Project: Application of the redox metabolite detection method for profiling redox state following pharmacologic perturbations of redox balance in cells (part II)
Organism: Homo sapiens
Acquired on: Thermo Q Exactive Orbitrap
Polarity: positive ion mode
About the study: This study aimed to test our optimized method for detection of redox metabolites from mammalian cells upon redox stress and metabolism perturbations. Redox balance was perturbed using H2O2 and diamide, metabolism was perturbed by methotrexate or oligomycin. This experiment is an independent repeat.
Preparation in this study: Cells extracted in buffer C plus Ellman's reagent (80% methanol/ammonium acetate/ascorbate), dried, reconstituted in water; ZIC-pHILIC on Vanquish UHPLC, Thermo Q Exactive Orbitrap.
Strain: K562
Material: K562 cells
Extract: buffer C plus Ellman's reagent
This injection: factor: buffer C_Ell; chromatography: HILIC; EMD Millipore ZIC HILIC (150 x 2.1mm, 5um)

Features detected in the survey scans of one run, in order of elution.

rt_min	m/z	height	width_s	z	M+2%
10.70	293.097	1.0e5	22	-	-
10.70	376.970	9.7e4	9	-	-
10.70	660.909	8.9e4	9	-	-
10.70	504.978	8.9e4	11	-	-
10.70	391.283	8.6e4	218	-	-
10.70	338.901	7.9e4	11	-	-
10.70	350.071	6.0e4	19	-	-
10.70	223.065	5.9e4	15	-	-
10.70	400.900	5.7e4	11	-	-
10.74	248.087	6.0e5	17	-	-
10.74	271.041	5.9e5	13	-	-
10.74	109.028	5.2e5	13	-	-
10.74	184.081	4.4e5	13	-	-
10.74	132.065	3.8e5	56	-	-
10.74	196.961	1.8e5	13	-	-
10.74	256.927	1.7e5	15	-	-
10.74	134.027	1.7e5	11	-	-
10.74	280.066	1.6e5	9	-	-
10.74	190.071	1.4e5	19	-	-
10.74	528.838	1.4e5	13	-	-
10.74	233.113	1.3e5	15	-	-
10.74	278.994	1.2e5	13	-	-
10.74	250.055	1.0e5	13	-	-
10.74	260.196	1.0e5	11	-	-
10.74	192.987	1.0e5	9	-	-
10.74	156.029	1.0e5	13	-	-
10.74	154.086	7.9e4	28	-	-
10.74	214.047	6.8e4	9	-	-
10.74	160.042	6.7e4	17	-	-
10.74	182.081	6.4e4	24	-	-
10.74	150.027	6.1e4	9	-	-
10.74	434.334	5.9e4	13	-	-
10.74	129.018	5.3e4	13	-	-
10.74	263.087	5.2e4	13	-	-
10.74	173.021	5.0e4	13	-	-
10.78	98.984	1.0e6	15	-	-
10.78	181.071	7.0e5	11	-	-
10.78	184.048	5.1e5	13	-	-
10.78	389.131	3.3e5	11	-	-
10.78	854.121	2.7e5	13	1	-
10.78	170.058	2.2e5	30	-	-
10.78	171.005	2.1e5	13	-	-
10.78	210.061	1.8e5	28	-	-
10.78	240.026	1.4e5	11	-	-
10.78	260.052	1.3e5	19	-	-
10.78	298.992	1.2e5	15	-	-
10.78	190.034	1.1e5	19	-	-
10.78	295.149	1.0e5	13	-	-
10.78	416.872	9.5e4	15	-	-
10.78	163.060	9.4e4	9	-	-
10.78	215.094	9.3e4	50	-	-
10.78	951.039	9.3e4	9	-	-
10.78	125.071	7.9e4	39	-	-
10.78	292.102	7.6e4	17	-	-
10.78	543.047	6.5e4	9	-	-
10.78	337.030	6.4e4	13	-	-
10.78	113.107	6.3e4	11	-	-
10.78	483.104	6.1e4	9	-	-
10.78	231.061	6.0e4	9	-	-
10.78	88.021	6.0e4	9	-	-
10.81	529.985	9.0e5	9	-	-
10.81	120.065	6.6e5	19	-	-
10.81	104.070	6.1e5	80	-	-
10.81	225.015	4.0e5	13	-	-
10.81	313.029	2.5e5	13	-	-
10.81	192.050	2.4e5	41	-	-
10.81	231.011	2.3e5	13	-	-
10.81	127.039	2.1e5	17	-	-
10.81	747.907	1.8e5	19	-	-
10.81	398.168	1.6e5	32	-	-
10.81	730.068	1.5e5	11	-	-
10.81	329.074	1.4e5	9	-	-
10.81	278.063	1.3e5	19	-	-
10.81	790.009	1.2e5	9	-	-
10.81	180.086	1.2e5	163	-	-
10.81	233.026	1.2e5	13	-	-
10.81	86.060	1.1e5	65	-	-
10.81	150.055	1.1e5	13	-	-
10.81	746.096	9.1e4	11	-	-
10.81	346.040	7.6e4	9	-	-
10.81	100.112	7.2e4	37	-	-
10.81	409.183	6.4e4	54	-	-
10.81	294.081	6.2e4	9	-	-
10.85	725.925	9.2e5	17	1	17
10.85	447.067	8.2e5	13	1	-
10.85	219.005	4.1e5	13	-	-
10.85	184.082	3.8e5	13	-	-
10.85	741.903	3.1e5	17	1	-
10.85	768.031	2.8e5	11	-	-
10.85	260.044	2.6e5	11	-	-
10.85	237.015	2.5e5	15	-	-
10.85	360.139	2.3e5	13	-	-
10.85	368.063	2.2e5	32	-	-
10.85	277.055	2.0e5	13	-	-
10.85	226.128	1.9e5	17	-	-
10.85	145.049	1.8e5	22	-	-
10.85	212.105	1.6e5	32	-	-
10.85	247.047	1.5e5	17	-	-
10.85	159.117	1.2e5	226	-	-
10.85	244.066	1.1e5	13	-	-
10.85	156.042	9.6e4	17	-	-
10.85	427.564	9.5e4	9	-	-
10.85	414.059	8.0e4	9	-	-
10.85	86.096	7.4e4	41	-	-
10.85	100.076	6.9e4	32	-	-
10.85	159.076	5.9e4	9	-	-
10.88	273.036	1.0e6	17	-	-
10.88	710.034	8.8e5	13	1	17
10.88	137.065	3.7e5	19	-	-
10.88	396.091	3.1e5	11	-	-
10.88	726.011	2.2e5	11	-	-
10.88	322.113	1.7e5	17	-	-
10.88	772.485	1.5e5	11	-	-
10.88	137.059	1.4e5	13	-	-
10.88	213.094	1.1e5	41	-	-
10.88	301.070	9.1e4	9	-	-
10.88	184.007	9.0e4	22	-	-
10.88	719.089	9.0e4	9	-	-
10.88	308.090	9.0e4	11	-	-
10.88	291.047	7.9e4	13	-	-
10.88	532.383	6.0e4	9	-	-
10.88	198.128	5.9e4	39	-	-
10.92	627.948	9.5e5	17	1	19
10.92	397.164	9.5e5	35	-	-
10.92	643.925	2.6e5	19	-	-
10.92	205.082	2.0e5	17	-	-
10.92	74.060	1.0e5	100	-	-
10.92	119.035	9.9e4	17	-	-
10.92	935.029	8.3e4	11	-	-
10.92	691.067	8.2e4	13	-	-
10.92	788.613	7.9e4	48	-	-
10.92	126.999	7.3e4	13	-	-
10.92	205.154	7.3e4	13	-	-
10.92	136.931	6.7e4	11	-	-
10.92	203.006	6.7e4	11	-	-
10.92	410.025	6.3e4	11	-	-
10.92	244.117	4.5e4	9	-	-
10.95	545.949	6.4e5	15	-	-
10.95	546.999	3.5e5	17	1	-
10.95	184.066	2.5e5	13	-	-
10.95	586.975	2.5e5	17	-	-
10.95	97.991	2.2e5	30	-	-
10.95	212.084	1.8e5	43	-	-
10.95	336.104	1.7e5	17	-	-
10.95	553.060	1.5e5	17	-	-
10.95	567.969	1.1e5	19	-	-
10.95	786.598	1.0e5	45	-	-
10.95	551.952	9.3e4	17	-	-
10.95	525.029	8.6e4	15	-	-
10.95	167.106	6.2e4	9	-	-
10.95	332.330	6.0e4	33	-	-
10.95	507.698	5.9e4	11	-	-
10.95	491.090	5.5e4	13	-	-
10.99	560.924	7.9e4	13	-	-
10.99	265.179	5.4e4	9	-	-
10.99	365.206	4.9e4	9	-	-
10.99	141.091	4.6e4	15	-	-
11.03	248.076	1.2e5	22	-	-
11.03	281.099	1.1e5	28	-	-
11.03	359.084	1.0e5	13	-	-
11.03	139.018	7.7e4	22	-	-
11.03	787.601	6.0e4	9	-	-
11.03	732.551	4.7e4	11	-	-
11.03	113.035	4.7e4	9	-	-
11.06	567.061	5.9e5	13	-	-
11.06	298.114	5.4e5	13	-	-
11.06	912.004	5.0e5	15	1	-
11.06	176.037	3.0e5	13	-	-
11.06	268.103	2.2e5	35	-	-
11.06	274.971	1.6e5	13	-	-
11.06	346.124	1.2e5	24	-	-
11.06	274.014	1.1e5	11	-	-
11.06	186.016	9.9e4	13	-	-
11.06	737.993	9.1e4	13	-	-
11.06	290.123	6.6e4	56	-	-
11.06	193.133	5.7e4	50	-	-
11.06	447.346	5.6e4	11	-	-
11.06	933.977	5.6e4	9	-	-
11.10	809.010	5.3e5	11	1	-
11.10	426.991	2.9e5	17	-	-
11.10	226.055	2.8e5	20	-	-
11.10	97.029	2.6e5	15	-	-
11.10	184.082	1.8e5	11	-	-
11.10	307.032	1.4e5	13	-	-
11.10	292.981	1.2e5	13	-	-
11.10	266.088	1.0e5	33	-	-
11.10	502.986	1.0e5	13	-	-
11.10	97.027	1.0e5	19	-	-
11.10	612.118	9.1e4	13	-	-
11.10	178.950	7.8e4	11	-	-
11.10	290.268	6.1e4	13	-	-
11.10	753.970	5.4e4	9	-	-
11.10	284.098	4.9e4	15	-	-
11.10	125.036	4.6e4	13	-	-
11.14	212.086	1.5e5	43	-	-
11.14	568.064	9.9e4	15	-	-
11.14	195.977	6.0e4	9	-	-
11.17	529.986	5.6e5	41	-	-
11.17	191.066	3.7e5	13	-	-
11.17	611.025	3.6e5	15	1	-
